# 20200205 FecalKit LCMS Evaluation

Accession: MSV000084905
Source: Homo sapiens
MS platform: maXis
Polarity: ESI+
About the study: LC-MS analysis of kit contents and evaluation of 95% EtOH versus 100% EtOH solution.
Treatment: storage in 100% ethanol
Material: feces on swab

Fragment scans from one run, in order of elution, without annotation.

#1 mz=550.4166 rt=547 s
x 121.0744 | I 29.83 / x 135.0931 | I 22.56 / x 143.0623 | I 32.07 / x 145.0766 | I 22.81 / x 159.0936 | I 19.80 / x 173.1092 | I 27.56 / x 175.1272 | I 18.80 / x 181.0636 | I 18.04 / x 183.0949 | I 37.09 / x 185.1103 | I 20.30 / x 191.1288 | I 22.81 / x 199.1292 | I 34.58 / x 225.1477 | I 20.05 / x 268.2836 | I 43.88 / x 298.3344 | I 100.00 / x 458.3524 | I 45.88 / x 534.5623 | I 34.85 / x 535.5568 | I 22.56 / x 547.5515 | I 98.26 / x 548.4858 | I 20.30 / x 548.5450 | I 21.81 / x 550.4169 | I 63.15

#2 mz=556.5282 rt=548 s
x 81.0387 | I 1.36 / x 95.0553 | I 1.82 / x 240.2522 | I 3.96 / x 251.2199 | I 1.40 / x 252.2539 | I 13.73 / x 253.2594 | I 3.16 / x 268.2485 | I 3.04 / x 270.2650 | I 22.97 / x 271.2667 | I 5.88 / x 286.2638 | I 1.46 / x 288.2762 | I 3.62 / x 289.2803 | I 1.61 / x 294.2660 | I 1.54 / x 312.2797 | I 4.27 / x 502.4990 | I 1.94 / x 520.5053 | I 10.10 / x 521.5091 | I 4.87 / x 536.5028 | I 1.49 / x 538.5172 | I 56.49 / x 539.5208 | I 22.53 / x 540.5223 | I 2.96 / x 556.5280 | I 100.00

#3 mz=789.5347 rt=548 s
x 117.0678 | I 3.74 / x 138.0363 | I 2.58 / x 165.0679 | I 3.99 / x 195.0523 | I 3.74 / x 235.1501 | I 3.54 / x 329.1503 | I 2.83 / x 466.2994 | I 2.63 / x 498.3267 | I 2.58 / x 623.4908 | I 3.24 / x 624.6236 | I 2.68 / x 626.5864 | I 3.24 / x 687.4902 | I 5.51 / x 729.5014 | I 2.63 / x 730.5213 | I 3.79 / x 785.6025 | I 3.44 / x 786.3479 | I 3.39 / x 786.5823 | I 3.54 / x 786.6823 | I 2.88 / x 787.3141 | I 2.98 / x 787.5208 | I 4.50 / x 787.6008 | I 3.74 / x 789.5399 | I 100.00

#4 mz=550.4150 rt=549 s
x 93.0385 | I 13.59 / x 95.0562 | I 12.92 / x 117.0425 | I 9.51 / x 121.0739 | I 9.51 / x 131.0629 | I 22.87 / x 135.0929 | I 12.70 / x 145.0782 | I 20.58 / x 147.0947 | I 10.32 / x 157.0781 | I 14.55 / x 159.0959 | I 15.23 / x 173.1140 | I 16.34 / x 183.1000 | I 11.06 / x 197.1130 | I 12.04 / x 209.1145 | I 16.19 / x 268.2845 | I 11.21 / x 298.3345 | I 31.48 / x 336.2303 | I 10.84 / x 458.3510 | I 45.91 / x 459.3533 | I 10.77 / x 547.5503 | I 19.98 / x 548.4262 | I 9.96 / x 550.4156 | I 100.00

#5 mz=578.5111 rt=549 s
x 111.0894 | I 2.71 / x 123.0888 | I 2.91 / x 185.0762 | I 2.59 / x 193.0645 | I 2.55 / x 279.2193 | I 2.71 / x 284.2780 | I 4.02 / x 291.2012 | I 2.18 / x 334.2331 | I 2.18 / x 352.2461 | I 3.16 / x 487.2953 | I 2.26 / x 543.4976 | I 2.38 / x 575.3022 | I 3.24 / x 575.3295 | I 2.79 / x 575.3934 | I 3.41 / x 575.4679 | I 2.63 / x 575.5598 | I 6.40 / x 576.4061 | I 2.22 / x 576.4524 | I 2.59 / x 576.4936 | I 2.67 / x 576.5287 | I 3.33 / x 576.5719 | I 3.12 / x 578.5125 | I 100.00

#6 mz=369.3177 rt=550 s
x 115.0502 | I 1.79 / x 123.0148 | I 5.11 / x 141.0321 | I 1.83 / x 145.0642 | I 1.70 / x 159.0648 | I 2.00 / x 160.0716 | I 1.79 / x 165.1449 | I 2.20 / x 171.0700 | I 3.49 / x 183.0405 | I 1.79 / x 186.0981 | I 5.74 / x 187.1025 | I 21.46 / x 188.1086 | I 6.45 / x 190.0880 | I 2.04 / x 199.1052 | I 5.57 / x 201.1123 | I 2.04 / x 203.0031 | I 2.00 / x 219.0883 | I 2.08 / x 221.1889 | I 3.78 / x 367.1600 | I 4.86 / x 367.1945 | I 6.82 / x 367.3636 | I 2.99 / x 369.3175 | I 100.00

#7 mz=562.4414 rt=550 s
x 95.0560 | I 4.42 / x 107.0632 | I 3.25 / x 111.0896 | I 2.85 / x 121.0742 | I 3.60 / x 133.0018 | I 2.73 / x 165.1390 | I 4.47 / x 197.0622 | I 4.18 / x 245.1789 | I 3.08 / x 273.1714 | I 2.67 / x 283.1009 | I 3.08 / x 334.2835 | I 3.72 / x 505.2881 | I 3.02 / x 506.4160 | I 3.49 / x 541.4613 | I 5.35 / x 542.4807 | I 2.85 / x 543.4806 | I 2.73 / x 559.4270 | I 4.24 / x 559.4654 | I 8.89 / x 559.5374 | I 5.69 / x 560.4428 | I 5.29 / x 560.4763 | I 5.75 / x 562.4442 | I 100.00

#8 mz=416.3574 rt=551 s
x 121.0374 | I 3.14 / x 123.0557 | I 12.88 / x 133.0742 | I 6.06 / x 149.0712 | I 5.09 / x 150.0431 | I 14.60 / x 151.0520 | I 100.00 / x 152.0600 | I 5.09 / x 165.0706 | I 3.29 / x 176.0635 | I 4.19 / x 177.0718 | I 14.07 / x 190.0788 | I 3.07 / x 191.0894 | I 21.03 / x 205.1062 | I 5.16 / x 219.1203 | I 4.34 / x 251.0713 | I 3.22 / x 307.2180 | I 4.04 / x 339.2593 | I 5.76 / x 397.3518 | I 3.52 / x 414.2207 | I 4.64 / x 414.2875 | I 9.73 / x 414.3692 | I 11.15 / x 416.3582 | I 88.38

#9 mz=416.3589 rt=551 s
x 83.0539 | I 3.12 / x 95.0575 | I 3.02 / x 122.0462 | I 4.65 / x 135.0557 | I 3.37 / x 149.0719 | I 2.91 / x 150.0433 | I 13.13 / x 151.0521 | I 82.57 / x 152.0587 | I 14.66 / x 161.0399 | I 3.32 / x 163.0521 | I 3.27 / x 163.0902 | I 3.07 / x 164.0575 | I 3.32 / x 176.0625 | I 3.48 / x 177.0706 | I 8.58 / x 178.0752 | I 5.06 / x 191.0869 | I 22.28 / x 192.0943 | I 3.93 / x 205.1071 | I 3.68 / x 373.2990 | I 3.68 / x 414.2909 | I 5.67 / x 414.3678 | I 3.58 / x 416.3583 | I 100.00

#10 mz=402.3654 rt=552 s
x 95.0549 | I 2.40 / x 107.0584 | I 1.70 / x 109.0726 | I 2.36 / x 121.0714 | I 1.70 / x 133.0730 | I 1.55 / x 135.0946 | I 1.92 / x 137.0318 | I 2.03 / x 151.1276 | I 4.39 / x 158.9681 | I 1.73 / x 161.1111 | I 4.28 / x 175.1279 | I 1.73 / x 183.0335 | I 1.88 / x 183.0817 | I 1.55 / x 195.0817 | I 1.63 / x 201.1520 | I 1.85 / x 244.1945 | I 1.70 / x 369.3479 | I 6.02 / x 370.3448 | I 2.07 / x 385.3525 | I 2.22 / x 400.2690 | I 2.22 / x 400.3440 | I 2.66 / x 402.3671 | I 100.00

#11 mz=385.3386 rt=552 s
x 93.0396 | I 1.07 / x 95.0558 | I 1.07 / x 97.0354 | I 14.11 / x 97.0717 | I 1.51 / x 98.0385 | I 0.82 / x 109.0374 | I 19.09 / x 109.0733 | I 1.50 / x 111.0902 | I 0.93 / x 123.0545 | I 1.35 / x 147.0892 | I 0.76 / x 149.1078 | I 0.91 / x 159.0974 | I 0.76 / x 177.0695 | I 0.98 / x 201.1481 | I 0.92 / x 203.1201 | I 0.88 / x 255.1034 | I 1.10 / x 259.1961 | I 0.83 / x 273.2040 | I 0.79 / x 303.2951 | I 0.76 / x 367.3268 | I 4.79 / x 383.1645 | I 1.44 / x 385.3387 | I 100.00

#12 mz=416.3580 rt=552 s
x 120.0173 | I 1.61 / x 123.0546 | I 3.50 / x 133.0737 | I 3.02 / x 135.0558 | I 2.37 / x 137.0381 | I 1.50 / x 139.0504 | I 1.92 / x 150.0452 | I 6.41 / x 151.0522 | I 96.73 / x 152.0566 | I 14.06 / x 153.0589 | I 2.09 / x 158.0589 | I 1.67 / x 162.0437 | I 2.01 / x 163.0912 | I 2.82 / x 164.0652 | I 2.77 / x 177.0696 | I 7.34 / x 191.0873 | I 13.87 / x 192.0932 | I 2.43 / x 205.1052 | I 4.69 / x 397.3494 | I 1.98 / x 414.2957 | I 7.23 / x 414.3744 | I 1.84 / x 416.3607 | I 100.00
